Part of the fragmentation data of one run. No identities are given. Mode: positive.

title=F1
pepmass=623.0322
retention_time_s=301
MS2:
(623.0320, 1000)
(558.0150, 290)
(541.0054, 102)
(540.0042, 900)
(478.9847, 37)
(477.9850, 345)
(475.9894, 218)
(457.9787, 61)
(455.9829, 173)
(415.9672, 114)
(413.9723, 114)
(393.9638, 209)
(353.9480, 47)
(351.9506, 82)
(331.9448, 112)
(329.9489, 39)
(291.9262, 39)
(289.9325, 70)
(287.9349, 37)

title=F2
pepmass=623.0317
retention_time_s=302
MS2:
(623.0315, 1000)
(558.0141, 307)
(541.0082, 87)
(540.0042, 911)
(477.9856, 384)
(475.9896, 203)
(457.9787, 50)
(455.9833, 178)
(415.9666, 129)
(413.9717, 137)
(393.9639, 180)
(373.9568, 49)
(353.9471, 43)
(351.9519, 92)
(331.9441, 125)
(329.9483, 48)
(291.9279, 38)
(290.9164, 41)
(289.9313, 55)
(125.9656, 36)

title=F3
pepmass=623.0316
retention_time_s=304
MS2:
(623.0314, 1000)
(558.0157, 319)
(541.0070, 81)
(540.0046, 909)
(478.9863, 42)
(477.9861, 345)
(475.9893, 223)
(457.9799, 60)
(455.9825, 208)
(415.9668, 124)
(413.9703, 134)
(395.9595, 38)
(393.9640, 207)
(373.9575, 38)
(353.9467, 39)
(351.9503, 82)
(333.9399, 40)
(331.9435, 116)
(329.9482, 36)
(291.9270, 37)
(290.9149, 48)
(289.9312, 66)
(269.9241, 43)
(125.9659, 38)

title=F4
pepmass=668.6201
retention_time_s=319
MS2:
(668.6185, 408)
(622.0289, 45)
(312.2875, 152)
(311.2846, 1000)
(284.2528, 150)
(283.2495, 781)

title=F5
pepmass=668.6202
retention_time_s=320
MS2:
(668.6205, 240)
(622.0222, 50)
(312.2890, 184)
(311.2840, 877)
(284.2521, 169)
(283.2506, 1000)
(122.0685, 41)

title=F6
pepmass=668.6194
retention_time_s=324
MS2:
(668.6211, 325)
(666.6927, 50)
(666.6104, 36)
(666.3579, 47)
(622.0170, 51)
(312.2870, 272)
(311.2834, 1000)
(285.2546, 52)
(284.2555, 137)
(283.2517, 855)

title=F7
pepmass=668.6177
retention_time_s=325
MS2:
(668.6227, 313)
(666.5989, 36)
(622.0311, 61)
(540.0016, 35)
(391.1046, 35)
(313.2858, 47)
(312.2873, 223)
(311.2834, 911)
(284.2531, 170)
(283.2502, 1000)

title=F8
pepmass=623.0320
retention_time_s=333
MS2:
(623.0312, 1000)
(559.0167, 41)
(558.0161, 309)
(541.0070, 108)
(540.0042, 933)
(478.9817, 45)
(477.9854, 344)
(475.9895, 207)
(457.9807, 57)
(455.9829, 177)
(415.9666, 120)
(413.9701, 129)
(393.9635, 216)
(373.9577, 40)
(353.9478, 42)
(351.9503, 78)
(331.9451, 108)
(329.9472, 39)
(289.9315, 56)
(287.9369, 42)
(269.9236, 40)
(125.9659, 36)

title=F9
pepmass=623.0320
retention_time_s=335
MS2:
(623.0315, 1000)
(558.0151, 289)
(541.0063, 102)
(540.0043, 904)
(478.9856, 41)
(477.9856, 359)
(475.9899, 189)
(457.9797, 52)
(455.9829, 181)
(415.9666, 107)
(413.9711, 126)
(393.9638, 196)
(353.9460, 44)
(351.9516, 71)
(331.9436, 102)
(291.9272, 38)
(290.9160, 38)
(289.9313, 57)
(287.9352, 40)
(269.9240, 35)

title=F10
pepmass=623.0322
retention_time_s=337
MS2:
(623.0317, 1000)
(558.0151, 278)
(541.0079, 98)
(540.0045, 911)
(477.9856, 361)
(475.9904, 199)
(457.9787, 52)
(455.9834, 179)
(415.9668, 122)
(413.9709, 133)
(395.9597, 37)
(393.9637, 194)
(373.9558, 39)
(353.9473, 48)
(351.9499, 80)
(333.9380, 41)
(331.9436, 108)
(290.9151, 38)
(289.9322, 67)
(269.9231, 46)

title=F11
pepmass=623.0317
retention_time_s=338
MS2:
(623.0319, 1000)
(559.0190, 39)
(558.0155, 295)
(541.0067, 100)
(540.0037, 938)
(478.9830, 41)
(477.9861, 348)
(475.9897, 205)
(457.9811, 56)
(455.9822, 199)
(415.9666, 141)
(413.9707, 136)
(395.9595, 47)
(393.9642, 211)
(373.9561, 39)
(353.9478, 40)
(352.9375, 38)
(351.9515, 88)
(331.9439, 110)
(329.9504, 38)
(291.9265, 55)
(290.9160, 42)
(289.9321, 67)
(269.9233, 43)
(125.9660, 42)

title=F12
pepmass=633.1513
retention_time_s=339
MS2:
(633.1491, 1000)
(630.5945, 30)
(620.2945, 38)
(619.2891, 99)
(560.2742, 30)
(559.2623, 57)
(374.0855, 30)
(371.0941, 31)
(361.0172, 65)
(358.0593, 73)
(357.0596, 125)
(356.0642, 55)
(355.0606, 104)
(301.0457, 34)
(300.0484, 35)
(299.0562, 81)
(284.9991, 107)
(227.0235, 41)
(225.0450, 60)
(224.0475, 34)
(223.0480, 74)

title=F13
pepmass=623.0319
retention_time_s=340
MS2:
(623.0318, 1000)
(558.0151, 281)
(541.0058, 92)
(540.0043, 876)
(478.9853, 38)
(477.9856, 345)
(475.9903, 192)
(457.9795, 59)
(455.9833, 184)
(415.9672, 117)
(413.9718, 115)
(395.9609, 40)
(393.9635, 205)
(353.9478, 38)
(351.9511, 84)
(333.9398, 38)
(331.9436, 98)
(289.9312, 61)
(269.9237, 37)

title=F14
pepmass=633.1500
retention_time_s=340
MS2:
(633.1493, 1000)
(630.6433, 25)
(559.2680, 68)
(373.0922, 36)
(361.0161, 58)
(360.0165, 34)
(359.0198, 43)
(358.0554, 48)
(357.0574, 176)
(356.0596, 52)
(355.0606, 100)
(301.0480, 42)
(300.0500, 25)
(299.0516, 83)
(286.9968, 64)
(284.9993, 75)
(268.9825, 25)
(227.0202, 26)
(225.0424, 46)
(224.0481, 33)
(223.0472, 91)
(169.0307, 25)
(105.0407, 24)

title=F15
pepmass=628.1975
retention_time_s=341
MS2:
(626.0447, 48)
(625.0390, 160)
(429.0830, 87)
(373.0835, 108)
(372.0957, 55)
(371.0913, 144)
(361.0156, 79)
(360.0324, 48)
(359.0238, 359)
(358.0577, 61)
(357.0591, 175)
(356.0627, 371)
(355.0612, 1000)
(342.0080, 46)
(341.0040, 108)
(301.0455, 78)
(300.0501, 151)
(299.0511, 403)
(286.9962, 54)
(285.9964, 147)
(284.9973, 411)
(282.0374, 54)
(281.0375, 112)
(268.9745, 51)
(266.9892, 94)
(263.1112, 45)
(226.0309, 47)
(225.0284, 159)
(224.0468, 134)
(223.0473, 492)
(207.0185, 59)
(149.0199, 58)
(123.0176, 65)
(91.0256, 63)
(75.0105, 41)
(73.0133, 89)

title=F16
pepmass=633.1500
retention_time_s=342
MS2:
(633.1495, 1000)
(559.2656, 39)
(431.0820, 30)
(374.0820, 39)
(373.0916, 62)
(371.0984, 39)
(361.0213, 50)
(360.0213, 31)
(358.0610, 53)
(357.0565, 124)
(356.0627, 85)
(355.0645, 74)
(303.0074, 41)
(301.0474, 76)
(300.0484, 37)
(299.0529, 39)
(286.9962, 77)
(286.0035, 54)
(284.9973, 55)
(283.0388, 33)
(281.0408, 35)
(268.9811, 30)
(266.9949, 46)
(227.0272, 61)
(225.0354, 46)
(223.0468, 62)
(167.0334, 34)
(150.0227, 35)

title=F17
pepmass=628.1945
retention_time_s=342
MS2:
(625.0357, 345)
(431.0769, 50)
(430.0847, 71)
(429.0801, 56)
(373.0799, 87)
(372.0947, 40)
(371.0909, 120)
(360.0203, 132)
(359.0201, 324)
(358.0568, 57)
(357.0613, 220)
(356.0624, 301)
(355.0616, 1000)
(303.0057, 54)
(301.0493, 72)
(300.0523, 111)
(299.0510, 357)
(297.0730, 93)
(286.9959, 96)
(285.9974, 98)
(284.9975, 250)
(283.0333, 43)
(282.0398, 64)
(281.0373, 83)
(267.9888, 49)
(266.9860, 75)
(227.0255, 55)
(226.0290, 47)
(225.0269, 191)
(224.0466, 83)
(223.0479, 494)
(207.0153, 52)
(167.0358, 70)
(149.0228, 49)

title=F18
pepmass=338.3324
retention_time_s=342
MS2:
(338.3337, 136)
(257.2560, 114)
(256.2489, 1000)

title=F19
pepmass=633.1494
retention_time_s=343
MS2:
(633.1517, 1000)
(619.2925, 27)
(559.2662, 37)
(361.0176, 34)
(359.0203, 34)
(358.0646, 34)
(357.0601, 168)
(356.0640, 75)
(355.0593, 68)
(309.1196, 26)
(305.0038, 26)
(301.0482, 29)
(300.0506, 41)
(299.0511, 48)
(286.9952, 46)
(284.9963, 47)
(225.0482, 44)
(225.0287, 30)
(223.0480, 57)
(105.0423, 42)

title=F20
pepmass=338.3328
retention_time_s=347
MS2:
(338.3298, 184)
(296.3182, 62)
(279.1418, 47)
(257.2510, 161)
(256.2489, 1000)
(114.0647, 59)
(51.9448, 55)

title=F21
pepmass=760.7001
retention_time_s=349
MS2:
(760.6992, 1000)
(758.7545, 259)
(758.6799, 108)
(757.7505, 75)
(642.6182, 81)
(641.6208, 187)
(195.0514, 41)

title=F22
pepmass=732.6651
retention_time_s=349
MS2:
(732.6680, 1000)
(730.7225, 414)
(729.7134, 223)
(728.7192, 55)
(614.5902, 77)
(613.5886, 162)

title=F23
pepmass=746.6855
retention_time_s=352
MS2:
(746.6844, 1000)
(744.7300, 214)
(743.7373, 145)
(664.0425, 45)
(628.6120, 77)
(627.6097, 197)
(625.5993, 60)
(622.0322, 40)
(184.8688, 41)
(111.0900, 42)
(105.0448, 43)

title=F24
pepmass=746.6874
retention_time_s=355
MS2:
(746.6861, 1000)
(744.7377, 377)
(744.6743, 182)
(743.7390, 105)
(628.6063, 84)
(627.6053, 167)
(413.2677, 50)
(206.1045, 41)
(123.0530, 39)

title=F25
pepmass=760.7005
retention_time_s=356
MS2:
(760.6996, 1000)
(758.7518, 170)
(758.6699, 134)
(757.7520, 50)
(757.7026, 39)
(757.6617, 32)
(696.6651, 32)
(642.6194, 70)
(641.6270, 194)
(149.1116, 31)
(105.0401, 32)

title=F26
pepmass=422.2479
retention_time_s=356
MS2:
(422.2518, 136)
(163.0527, 63)
(114.1005, 1000)
(100.0826, 117)

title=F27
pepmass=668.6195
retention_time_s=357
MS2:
(668.6187, 264)
(313.2899, 67)
(312.2882, 207)
(311.2838, 1000)
(284.2560, 213)
(283.2505, 907)
(237.0944, 39)

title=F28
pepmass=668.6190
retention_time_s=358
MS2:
(668.6185, 355)
(666.6928, 67)
(666.5853, 68)
(622.0341, 73)
(430.3120, 62)
(313.2900, 47)
(312.2874, 234)
(311.2842, 1000)
(284.2535, 265)
(283.2509, 947)
(133.0752, 41)
(107.9381, 38)

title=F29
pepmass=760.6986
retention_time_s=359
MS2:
(760.7016, 1000)
(758.7493, 144)
(758.7184, 142)
(757.7349, 84)
(757.5511, 32)
(642.6296, 124)
(641.6236, 172)
(639.6191, 31)
(142.9179, 44)
(123.0149, 39)
(105.0414, 56)

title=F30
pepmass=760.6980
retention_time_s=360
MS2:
(760.6989, 1000)
(758.7455, 193)
(758.6906, 106)
(757.7596, 69)
(757.5357, 59)
(643.6315, 32)
(642.6299, 39)
(641.6254, 187)
(639.5953, 35)
(209.0611, 43)
(165.0674, 41)

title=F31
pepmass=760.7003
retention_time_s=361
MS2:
(760.6996, 1000)
(758.7547, 188)
(758.6153, 29)
(757.7531, 61)
(642.6276, 69)
(641.6219, 212)

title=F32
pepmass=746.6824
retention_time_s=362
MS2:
(746.6857, 1000)
(744.7395, 267)
(744.6700, 101)
(743.7207, 107)
(742.7378, 43)
(628.6161, 71)
(627.6124, 146)
(122.0722, 30)
(107.9407, 28)

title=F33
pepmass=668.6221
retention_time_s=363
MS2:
(668.6199, 388)
(666.6000, 117)
(666.5348, 47)
(622.0361, 82)
(594.2831, 37)
(593.2794, 43)
(585.5555, 39)
(312.2881, 197)
(311.2838, 1000)
(284.2527, 220)
(283.2514, 897)
(244.8315, 40)

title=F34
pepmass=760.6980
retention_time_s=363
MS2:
(760.6984, 1000)
(758.7343, 204)
(758.6845, 114)
(757.7601, 62)
(757.7181, 52)
(757.5513, 33)
(642.6266, 62)
(641.6179, 202)
(122.0702, 31)
(105.0417, 54)

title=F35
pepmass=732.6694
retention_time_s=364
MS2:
(732.6666, 1000)
(730.7226, 522)
(730.6490, 75)
(729.7231, 111)
(728.6890, 43)
(642.6153, 45)
(615.5970, 49)
(614.5864, 102)
(613.5885, 184)
(472.2244, 48)
(361.2362, 45)
(119.0585, 56)

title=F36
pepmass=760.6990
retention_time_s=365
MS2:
(760.6985, 1000)
(758.7530, 148)
(758.6805, 114)
(757.7006, 76)
(757.6041, 33)
(756.7348, 29)
(642.6160, 60)
(641.6884, 36)
(641.6209, 193)
(627.6049, 35)
(483.3841, 32)
(299.0490, 50)
(185.8665, 31)
(184.8710, 30)
(137.0336, 30)

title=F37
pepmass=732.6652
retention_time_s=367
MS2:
(732.6675, 1000)
(730.7209, 455)
(730.6592, 128)
(729.7195, 257)
(728.7438, 48)
(642.6335, 78)
(615.5948, 49)
(614.5844, 69)
(613.5894, 138)
(600.5944, 48)
(237.0978, 50)
(197.0621, 56)

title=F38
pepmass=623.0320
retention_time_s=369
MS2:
(623.0313, 1000)
(558.0149, 297)
(541.0063, 108)
(540.0040, 927)
(477.9848, 337)
(475.9897, 206)
(457.9790, 52)
(455.9831, 176)
(415.9664, 118)
(413.9702, 133)
(395.9599, 39)
(393.9635, 202)
(373.9574, 39)
(351.9503, 81)
(333.9420, 39)
(331.9437, 112)
(290.9148, 41)
(289.9311, 64)
(269.9235, 51)
(125.9654, 42)

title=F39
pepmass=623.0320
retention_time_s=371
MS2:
(623.0321, 1000)
(558.0147, 280)
(541.0057, 91)
(540.0041, 851)
(478.9793, 45)
(477.9847, 355)
(475.9898, 188)
(457.9781, 53)
(455.9828, 167)
(415.9664, 127)
(413.9701, 122)
(393.9636, 195)
(373.9568, 38)
(353.9467, 45)
(351.9507, 83)
(331.9448, 97)
(329.9485, 37)
(289.9314, 69)
(125.9652, 39)

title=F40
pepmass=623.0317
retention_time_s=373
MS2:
(623.0312, 1000)
(558.0149, 305)
(541.0070, 100)
(540.0038, 968)
(477.9857, 376)
(475.9893, 222)
(457.9774, 61)
(455.9824, 207)
(415.9660, 133)
(413.9713, 151)
(395.9598, 42)
(393.9638, 199)
(373.9570, 45)
(353.9472, 45)
(351.9510, 82)
(331.9437, 127)
(329.9491, 41)
(290.9148, 41)
(289.9310, 68)
(287.9366, 40)
(269.9239, 38)

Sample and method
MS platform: impact HD
Run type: pooled QC
Data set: Moorena bouillonii extracts
Accession: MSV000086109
